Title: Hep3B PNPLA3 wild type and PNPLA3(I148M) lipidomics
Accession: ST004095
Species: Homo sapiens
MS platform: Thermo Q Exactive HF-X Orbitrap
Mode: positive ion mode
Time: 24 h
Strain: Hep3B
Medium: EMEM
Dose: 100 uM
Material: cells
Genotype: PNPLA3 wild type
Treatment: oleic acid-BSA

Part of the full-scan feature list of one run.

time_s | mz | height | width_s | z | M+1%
1156 | 573.4872 | 2.0e6 | 18 | - | -
1156 | 724.6808 | 1.4e6 | 4 | - | -
1156 | 1681.4053 | 6.7e5 | 5 | - | -
1156 | 1683.4133 | 6.4e5 | 5 | - | -
1157 | 885.6726 | 5.7e6 | 5 | 1 | 54
1157 | 1454.0099 | 4.7e6 | 10 | 1 | 77
1157 | 936.7424 | 2.3e6 | 5 | 1 | 68
1157 | 901.6465 | 1.8e6 | 5 | 1 | 71
1157 | 781.6131 | 1.3e6 | 5 | - | -
1157 | 399.2516 | 1.0e6 | 7 | - | -
1157 | 713.5498 | 9.1e5 | 5 | - | -
1157 | 467.3151 | 8.7e5 | 5 | - | -
1157 | 509.3619 | 8.7e5 | 4 | - | -
1157 | 755.6948 | 7.0e5 | 5 | - | -
1157 | 727.5652 | 5.8e5 | 4 | - | -
1157 | 1475.9871 | 1.6e6 | 13 | 1 | 97
1157 | 603.4403 | 9.7e5 | 4 | - | -
1157 | 535.3777 | 9.7e5 | 4 | - | -
1157 | 671.5031 | 9.2e5 | 5 | - | -
1157 | 659.5067 | 7.8e5 | 5 | - | -
1157 | 986.8828 | 6.7e5 | 110 | - | -
1157 | 739.5721 | 6.7e5 | 27 | - | -
1158 | 975.7408 | 6.3e6 | 5 | 1 | 67
1158 | 991.7138 | 2.7e6 | 5 | 1 | 72
1158 | 1250.1362 | 1.3e6 | 5 | 1 | 106
1158 | 1267.1579 | 1.3e6 | 4 | 1 | 78
1158 | 939.7403 | 1.1e6 | 5 | - | -
1158 | 1408.0101 | 7.9e5 | 6 | - | -
1158 | 383.3300 | 5.4e5 | 5 | - | -
1158 | 226.9513 | 4.8e5 | 17 | - | -
1159 | 945.8233 | 3.1e6 | 6 | - | -
1159 | 949.7249 | 3.1e6 | 4 | 1 | 68
1159 | 601.5186 | 2.5e6 | 14 | 1 | 51
1159 | 1001.7544 | 2.4e6 | 5 | 1 | 69
1159 | 1026.8123 | 1.5e6 | 6 | 1 | 83
1159 | 965.6990 | 1.3e6 | 4 | 1 | 62
1159 | 1017.7297 | 1.2e6 | 5 | - | -
1159 | 1024.8183 | 1.1e6 | 6 | - | -
1159 | 628.4992 | 1.0e6 | 308 | - | -
1159 | 886.7869 | 6.6e5 | 12 | - | -
1160 | 900.7651 | 2.8e6 | 14 | 1 | 55
1160 | 886.7470 | 1.9e6 | 9 | 1 | 73
1160 | 860.7306 | 1.1e6 | 5 | - | -
1160 | 787.6044 | 7.2e5 | 26 | - | -
1160 | 887.7097 | 6.3e5 | 4 | - | -
1160 | 1415.9941 | 6.3e5 | 5 | - | -
1160 | 246.2426 | 5.9e5 | 208 | - | -
1161 | 1433.0213 | 2.7e6 | 13 | 1 | 85
1161 | 865.6673 | 2.4e6 | 13 | 1 | 61
1161 | 725.6867 | 1.4e6 | 20 | - | -
1161 | 1407.0045 | 1.0e6 | 11 | - | -
1161 | 679.6343 | 6.7e5 | 37 | - | -
1161 | 1240.1352 | 6.0e5 | 5 | - | -
1162 | 1672.4451 | 8.4e5 | 8 | - | -
1162 | 1566.4142 | 7.3e5 | 4 | - | -
1162 | 888.7141 | 6.8e5 | 7 | - | -
1163 | 915.6832 | 6.1e6 | 6 | 1 | 69
1163 | 937.7784 | 5.2e6 | 5 | 1 | 59
1163 | 950.7800 | 4.7e6 | 7 | - | -
1163 | 1497.0503 | 3.4e6 | 19 | 1 | 85
1163 | 811.6771 | 3.0e6 | 11 | 1 | 62
1163 | 214.4175 | 1.7e6 | 7 | - | -
1163 | 599.5026 | 1.3e6 | 11 | - | -
1163 | 535.4715 | 1.3e6 | 12 | - | -
1163 | 595.4714 | 1.1e6 | 5 | - | -
1163 | 827.6511 | 9.8e5 | 13 | - | -
1163 | 639.5816 | 9.4e5 | 37 | - | -
1163 | 1266.1332 | 7.4e5 | 16 | - | -
1163 | 589.5189 | 6.4e5 | 7 | - | -
1163 | 302.3048 | 5.6e5 | 15 | - | -
1164 | 703.6255 | 5.7e6 | 260 | - | -
1164 | 1459.0358 | 3.7e6 | 11 | 1 | 83
1164 | 785.6627 | 2.2e6 | 5 | 1 | 69
1164 | 550.4906 | 2.1e6 | 9 | - | -
1164 | 545.4560 | 1.6e6 | 13 | 1 | 35
1164 | 878.7298 | 1.5e6 | 5 | - | -
1164 | 862.7484 | 1.5e6 | 9 | 1 | 52
1164 | 1771.4738 | 1.4e6 | 5 | 1 | 99
1164 | 1684.4455 | 1.4e6 | 4 | 1 | 60
1164 | 507.4407 | 1.3e6 | 6 | - | -
1164 | 747.6628 | 9.5e5 | 11 | - | -
1164 | 1752.4286 | 7.0e5 | 7 | - | -
1164 | 918.6905 | 6.4e5 | 4 | - | -
1164 | 902.7711 | 6.3e5 | 11 | - | -
1165 | 754.6916 | 4.8e6 | 5 | 1 | 54
1165 | 911.7689 | 4.4e6 | 8 | 1 | 53
1165 | 873.6926 | 2.7e6 | 5 | 1 | 46
1165 | 649.5188 | 2.7e6 | 7 | - | -
1165 | 1722.4601 | 2.5e6 | 7 | 1 | 52
1165 | 1797.4914 | 2.1e6 | 8 | 1 | 114
1165 | 1747.4722 | 2.0e6 | 6 | 1 | 107
1165 | 889.6667 | 1.3e6 | 4 | - | -
1165 | 886.9811 | 1.2e6 | 5 | - | -
1165 | 902.6281 | 1.2e6 | 5 | - | -
1165 | 1710.4622 | 9.6e5 | 7 | 1 | 126
1165 | 1727.4169 | 9.3e5 | 7 | - | -
1165 | 352.2454 | 8.6e5 | 13 | - | -
1165 | 230.4451 | 7.2e5 | 5 | - | -
1166 | 928.9917 | 2.9e6 | 4 | - | -
1166 | 962.8146 | 2.8e6 | 6 | 1 | 79
